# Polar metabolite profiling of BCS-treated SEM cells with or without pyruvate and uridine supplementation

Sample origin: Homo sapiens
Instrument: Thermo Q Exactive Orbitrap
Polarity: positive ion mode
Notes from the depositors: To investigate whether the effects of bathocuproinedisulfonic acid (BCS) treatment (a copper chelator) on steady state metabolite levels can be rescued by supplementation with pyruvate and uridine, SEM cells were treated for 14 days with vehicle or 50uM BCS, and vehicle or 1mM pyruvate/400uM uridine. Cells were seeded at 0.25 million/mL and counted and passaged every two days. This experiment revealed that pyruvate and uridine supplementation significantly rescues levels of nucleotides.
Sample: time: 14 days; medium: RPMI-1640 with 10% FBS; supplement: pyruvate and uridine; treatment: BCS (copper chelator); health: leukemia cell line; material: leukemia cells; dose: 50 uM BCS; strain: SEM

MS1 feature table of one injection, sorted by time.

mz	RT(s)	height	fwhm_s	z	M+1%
248.034	547	2.0e5	6	-	-
182.057	547	1.6e5	13	-	-
568.053	547	1.4e5	18	-	-
295.112	547	9.7e4	28	-	-
570.072	547	9.3e4	13	-	-
146.092	549	4.8e5	13	-	-
414.004	549	3.2e5	19	-	-
272.042	549	2.2e5	25	-	-
377.027	549	1.4e5	26	-	-
566.057	549	1.4e5	10	-	-
98.984	549	1.2e5	10	-	-
516.031	549	1.2e5	15	-	-
370.096	549	9.7e4	15	-	-
130.088	550	5.7e5	10	-	-
232.081	550	4.1e5	10	-	-
130.039	550	1.8e5	13	-	-
80.049	550	1.7e5	16	-	-
171.054	550	1.2e5	9	-	-
338.093	550	1.1e5	32	-	-
154.049	550	9.9e4	28	-	-
684.194	550	9.9e4	27	-	-
177.054	550	8.8e4	21	-	-
288.118	550	8.3e4	9	-	-
431.064	550	7.0e4	16	-	-
435.018	552	5.3e5	29	-	-
147.028	552	4.6e5	9	-	-
85.052	552	2.4e5	9	-	-
575.029	552	1.4e5	21	-	-
218.995	552	1.3e5	26	-	-
346.534	552	1.3e5	18	-	-
397.037	552	9.8e4	21	-	-
87.055	553	5.9e5	7	-	-
220.081	553	3.0e5	10	-	-
542.067	553	2.3e5	7	-	-
74.023	553	2.1e5	9	-	-
507.125	553	2.0e5	12	-	-
588.083	553	2.0e5	21	-	-
112.039	553	1.8e5	16	-	-
258.071	553	1.7e5	9	-	-
207.047	553	1.1e5	32	-	-
100.075	553	9.4e4	6	-	-
452.319	553	9.1e4	12	-	-
430.062	555	4.9e5	25	-	-
158.154	555	4.0e5	16	-	-
364.054	555	3.0e5	18	-	-
847.126	555	1.9e5	7	-	-
75.031	555	1.8e5	10	-	-
523.570	555	1.8e5	6	-	-
258.053	555	1.6e5	22	-	-
73.788	555	1.4e5	12	-	-
593.039	555	1.4e5	26	-	-
738.129	555	1.2e5	24	-	-
196.012	555	1.2e5	16	-	-
73.789	556	3.4e5	10	-	-
742.088	556	2.6e5	21	-	-
178.122	556	2.1e5	16	-	-
276.070	556	2.1e5	18	-	-
200.068	556	1.7e5	10	-	-
89.059	556	1.5e5	198	-	-
259.092	556	1.4e5	10	-	-
235.633	556	1.2e5	7	-	-
375.538	556	8.5e4	13	-	-
185.128	556	8.2e4	32	-	-
372.042	558	5.9e5	15	2	30
133.054	558	4.4e5	4	-	-
376.537	558	1.9e5	12	2	66
125.071	558	1.7e5	16	-	-
190.118	558	1.7e5	10	-	-
393.289	558	1.2e5	21	-	-
200.037	558	1.1e5	31	-	-
554.112	558	9.6e4	12	-	-
284.529	559	2.6e5	16	-	-
321.091	559	2.2e5	19	-	-
276.039	559	2.1e5	15	-	-
198.052	559	2.0e5	7	-	-
431.560	559	1.7e5	9	-	-
399.032	559	1.3e5	10	-	-
168.123	559	9.6e4	523	-	-
73.028	559	9.3e4	16	-	-
663.450	559	9.0e4	80	-	-
492.113	561	4.8e5	10	-	-
301.113	561	3.1e5	10	-	-
70.029	561	1.8e5	9	-	-
368.047	561	1.7e5	18	-	-
468.045	561	1.6e5	7	-	-
115.050	561	1.1e5	35	-	-
117.091	561	1.0e5	520	-	-
550.065	561	1.0e5	9	-	-
376.066	561	7.5e4	10	-	-
567.048	562	5.1e5	25	1	22
391.016	562	4.4e5	21	-	-
376.036	562	3.9e5	12	-	-
157.060	562	3.1e5	10	-	-
416.065	562	3.0e5	15	1	37
375.051	562	2.5e5	31	-	-
376.085	562	2.1e5	9	-	-
317.077	562	1.7e5	10	-	-
217.081	562	1.1e5	9	-	-
316.058	562	1.0e5	6	-	-
207.061	562	8.3e4	7	-	-
342.101	562	7.8e4	9	-	-
265.111	563	4.6e5	24	-	-
329.060	563	3.9e5	12	-	-
239.066	563	3.2e5	9	-	-
289.054	563	2.4e5	12	-	-
323.143	563	1.7e5	10	-	-
172.060	563	1.6e5	7	-	-
559.053	563	1.6e5	6	-	-
303.081	563	1.5e5	7	-	-
111.055	563	1.1e5	51	-	-
415.025	563	1.0e5	13	-	-
566.057	563	1.0e5	10	-	-
296.096	563	8.9e4	6	-	-
436.020	563	8.6e4	9	-	-
150.127	563	8.4e4	156	-	-
133.085	563	7.3e4	12	-	-
457.156	563	6.4e4	10	-	-
294.081	565	3.3e5	9	-	-
461.015	565	3.3e5	15	-	-
398.014	565	3.1e5	13	-	-
693.129	565	2.7e5	18	-	-
281.061	565	2.7e5	19	-	-
212.053	565	2.6e5	7	-	-
83.060	565	2.5e5	172	-	-
410.071	565	1.9e5	24	-	-
255.058	565	1.9e5	6	-	-
301.052	565	1.8e5	7	-	-
417.043	565	1.8e5	7	-	-
365.103	565	1.7e5	19	-	-
263.073	565	1.4e5	7	-	-
456.059	565	1.3e5	32	-	-
101.016	565	1.2e5	9	-	-
178.071	565	1.1e5	12	-	-
134.044	565	1.0e5	10	-	-
304.112	565	9.6e4	9	-	-
256.012	565	9.1e4	10	-	-
219.995	565	8.7e4	10	-	-
245.076	565	8.6e4	7	-	-
233.046	565	8.6e4	6	-	-
160.060	565	8.2e4	10	-	-
247.092	565	5.4e4	13	-	-
144.065	566	3.9e5	12	-	-
233.026	566	2.5e5	7	-	-
666.129	566	2.3e5	10	1	37
250.091	566	2.2e5	13	-	-
323.107	566	1.5e5	16	-	-
244.165	566	1.5e5	40	-	-
450.103	566	1.5e5	6	-	-
275.087	566	1.1e5	12	-	-
329.046	566	8.9e4	10	-	-
182.027	566	8.4e4	12	-	-
433.106	566	7.5e4	9	-	-
291.068	566	7.2e4	12	-	-
222.097	566	6.8e4	10	-	-
544.173	566	6.6e4	15	-	-
508.108	568	4.8e5	9	-	-
155.042	568	3.2e5	13	-	-
120.044	568	1.6e5	16	-	-
221.003	568	1.2e5	6	-	-
441.161	568	1.1e5	19	-	-
96.044	568	1.0e5	33	-	-
274.103	568	1.0e5	21	-	-
177.159	568	9.8e4	54	-	-
92.046	568	9.0e4	9	-	-
427.098	568	9.0e4	10	-	-
229.199	568	9.0e4	75	-	-
128.070	568	8.9e4	18	-	-
405.018	568	8.1e4	10	-	-
240.107	568	7.4e4	12	-	-
267.097	569	4.6e5	10	-	-
302.097	569	1.7e5	10	-	-
205.190	569	1.4e5	84	-	-
154.044	569	1.3e5	513	-	-
241.154	569	5.9e4	19	-	-
252.049	569	5.8e4	13	-	-
190.082	569	4.7e4	16	-	-
178.159	569	4.3e4	12	-	-
101.059	571	1.6e5	24	-	-
100.075	571	1.3e5	25	-	-
300.200	571	5.3e4	12	-	-
371.040	572	3.8e5	13	-	-
227.113	572	3.3e5	12	-	-
130.044	572	1.9e5	6	-	-
170.092	572	9.0e4	21	-	-
79.043	572	8.8e4	12	-	-
255.008	572	7.9e4	10	-	-
150.076	572	7.3e4	12	-	-
141.091	572	6.7e4	51	-	-
685.195	572	5.9e4	13	-	-
181.008	572	4.1e4	9	-	-
252.107	574	5.1e5	12	-	-
339.063	574	1.2e5	7	-	-
145.097	574	1.1e5	13	-	-
377.048	574	1.0e5	7	-	-
480.112	574	9.5e4	7	-	-
290.268	574	7.9e4	49	-	-
195.138	574	6.9e4	16	-	-
152.070	574	6.2e4	13	-	-
106.086	574	6.1e4	12	-	-
202.144	574	5.2e4	10	-	-
146.165	575	4.0e5	28	-	-
358.070	575	2.7e5	15	-	-
192.024	575	2.4e5	10	-	-
107.065	575	1.8e5	9	-	-
479.129	575	1.8e5	7	-	-
384.113	575	1.5e5	10	-	-
277.102	575	1.5e5	12	-	-
388.110	575	1.2e5	9	-	-
75.100	575	1.0e5	193	-	-
260.076	575	7.7e4	9	-	-
183.101	575	7.5e4	468	-	-
314.146	575	7.1e4	18	-	-
352.319	575	7.1e4	10	-	-
142.086	575	7.0e4	83	-	-
680.471	575	6.5e4	15	-	-
152.128	575	6.3e4	13	-	-
116.143	575	4.4e4	15	-	-
284.196	575	4.1e4	12	-	-
238.044	577	5.2e5	9	-	-
170.042	577	4.2e5	9	-	-
317.081	577	3.5e5	10	-	-
278.086	577	3.2e5	10	-	-
153.071	577	3.1e5	10	-	-
295.112	577	2.1e5	10	-	-
226.037	577	1.8e5	12	-	-
333.059	577	1.6e5	10	-	-
198.052	577	1.5e5	9	-	-
194.084	577	1.3e5	25	-	-
363.170	577	1.2e5	31	-	-
570.121	577	1.1e5	9	-	-
177.090	577	1.1e5	9	-	-
295.210	577	8.5e4	72	-	-
138.091	577	8.2e4	33	-	-
227.033	577	8.1e4	7	-	-
386.190	577	7.8e4	9	-	-
135.060	577	7.5e4	12	-	-
160.096	577	7.2e4	19	-	-
185.117	577	6.8e4	24	-	-
374.044	577	6.0e4	9	-	-
75.031	577	5.9e4	6	-	-
164.143	577	5.7e4	16	-	-
100.039	577	3.9e4	9	-	-
89.055	578	2.2e5	12	-	-
72.081	578	2.1e5	33	-	-
242.076	578	2.0e5	7	-	-
87.091	578	1.5e5	28	-	-
610.178	578	1.2e5	189	-	-
254.018	578	1.2e5	9	-	-
227.102	578	1.0e5	25	-	-
155.070	578	9.4e4	97	-	-
187.180	578	9.0e4	37	-	-
391.192	578	8.3e4	10	-	-
245.112	578	7.9e4	22	-	-
293.195	578	7.7e4	13	-	-
203.175	578	7.4e4	19	-	-
172.097	578	7.4e4	138	-	-
139.075	578	7.0e4	12	-	-
209.153	578	6.8e4	129	-	-
139.112	578	6.7e4	51	-	-
250.050	578	6.4e4	15	-	-
532.438	578	6.4e4	27	-	-
357.062	578	6.3e4	7	-	-
91.054	578	6.1e4	16	-	-
421.320	578	5.9e4	18	-	-
175.090	578	5.5e4	18	-	-
179.064	578	5.4e4	15	-	-
173.164	578	4.6e4	10	-	-
95.060	578	4.0e4	13	-	-
340.026	580	5.0e5	45	-	-
98.984	580	3.2e5	6	-	-
537.041	580	2.7e5	34	1	22
178.023	580	8.9e4	13	-	-
256.175	580	7.0e4	21	-	-
460.202	580	6.6e4	78	-	-
261.242	580	5.8e4	15	-	-
71.084	580	5.4e4	18	-	-
71.072	580	5.2e4	6	-	-
436.340	580	4.4e4	9	-	-
284.031	581	1.4e5	15	-	-
243.054	581	1.1e5	30	-	-
235.169	581	6.5e4	16	-	-
142.122	581	6.4e4	12	-	-
274.274	581	6.4e4	13	-	-
123.117	581	5.1e4	15	-	-
137.096	581	5.1e4	15	-	-
200.128	581	4.8e4	13	-	-
299.111	581	4.7e4	13	-	-
222.029	583	4.3e5	12	-	-
361.088	583	2.6e5	10	-	-
538.134	583	2.5e5	12	-	-
516.151	583	2.2e5	13	-	-
184.045	583	1.3e5	22	-	-
191.127	583	9.7e4	31	-	-
431.381	583	8.1e4	16	-	-
540.045	583	7.3e4	22	-	-
311.076	583	6.8e4	9	-	-
107.070	583	5.8e4	16	-	-
118.065	583	5.7e4	94	-	-
389.119	584	5.3e5	10	-	-
129.138	584	1.1e5	22	-	-
461.357	584	8.7e4	66	-	-
305.144	584	8.2e4	12	-	-
246.155	584	6.7e4	18	-	-
102.091	584	6.1e4	41	-	-
115.050	584	5.9e4	22	-	-
71.085	584	5.5e4	18	-	-
184.138	586	5.1e5	13	-	-
71.073	586	1.8e5	13	-	-
419.080	586	1.2e5	13	-	-
160.079	586	9.8e4	13	-	-
222.112	586	8.0e4	82	-	-
434.332	586	7.5e4	510	-	-
158.117	586	6.0e4	24	-	-
395.159	587	5.2e5	12	1	15
242.126	587	1.8e5	12	-	-
721.500	587	9.7e4	62	-	-
233.174	587	7.0e4	68	-	-
227.183	587	6.3e4	64	-	-
252.997	587	6.1e4	45	-	-
685.196	587	4.6e4	22	-	-
103.131	587	4.4e4	21	-	-
98.983	589	5.4e5	12	-	-
158.154	589	3.5e5	170	-	-
263.049	589	2.8e5	13	-	-
369.116	589	2.0e5	9	-	-
247.166	589	1.8e5	135	-	-
159.185	589	1.7e5	287	-	-
270.147	589	1.6e5	28	-	-
398.080	589	1.5e5	9	-	-
80.973	589	1.4e5	9	-	-
363.186	589	1.3e5	13	-	-
121.044	589	1.1e5	7	-	-
166.062	589	8.6e4	15	-	-
169.086	589	7.6e4	61	-	-
380.166	589	6.7e4	116	-	-
425.042	589	6.1e4	10	-	-
133.086	589	5.7e4	120	-	-
87.104	589	5.1e4	9	-	-
160.181	589	5.0e4	22	-	-
104.107	590	5.4e5	9	-	-
88.039	590	4.1e5	7	-	-
122.096	590	3.8e5	155	-	-
90.055	590	3.5e5	6	-	-
249.107	590	3.4e5	12	-	-
132.076	590	2.4e5	12	-	-
86.060	590	2.3e5	10	-	-
101.071	590	2.3e5	9	-	-
186.052	590	2.2e5	12	-	-
116.034	590	2.1e5	9	-	-
92.046	590	1.9e5	7	-	-
345.104	590	1.5e5	12	-	-
298.095	590	1.5e5	19	-	-
160.133	590	1.2e5	12	-	-
713.114	590	1.0e5	7	-	-
148.096	590	9.8e4	69	-	-
350.070	590	9.1e4	30	-	-
74.023	590	8.9e4	12	-	-
70.065	590	8.8e4	19	-	-
113.071	590	8.5e4	10	-	-
252.050	590	7.7e4	28	-	-
181.122	590	7.5e4	48	-	-
128.107	590	6.0e4	16	-	-
253.179	590	5.7e4	10	-	-
169.122	590	5.6e4	42	-	-
452.320	590	5.6e4	480	-	-
300.200	590	5.2e4	51	-	-
138.052	590	4.8e4	9	-	-
367.003	590	4.5e4	12	-	-
112.075	590	4.4e4	16	-	-
89.071	590	4.1e4	18	-	-
710.111	592	4.1e5	12	1	27
202.180	592	9.6e4	506	-	-
405.196	592	8.9e4	10	-	-
691.131	593	5.7e5	12	1	18
190.199	593	1.3e5	56	-	-
237.169	593	1.2e5	729	-	-
244.165	593	1.2e5	10	-	-
272.137	593	9.5e4	43	-	-
660.100	593	8.8e4	13	-	-
184.050	593	8.3e4	9	-	-
184.102	593	7.4e4	19	-	-
457.302	593	7.1e4	27	-	-
139.075	593	6.3e4	65	-	-
98.096	593	5.0e4	9	-	-
612.175	593	4.9e4	9	-	-
193.158	593	4.5e4	12	-	-
321.091	595	4.7e5	13	1	13
336.139	595	1.3e5	12	-	-
116.107	595	7.0e4	423	-	-
177.033	595	6.9e4	12	-	-
445.976	595	6.7e4	13	-	-
235.153	595	6.7e4	476	-	-
293.195	595	6.6e4	483	-	-
126.265	595	6.3e4	9	-	-
279.092	595	5.7e4	301	-	-
195.138	595	5.7e4	36	-	-
549.033	595	4.5e4	10	-	-
306.074	596	5.2e5	10	1	10
98.984	596	5.2e5	10	-	-
321.052	596	3.3e5	15	1	20
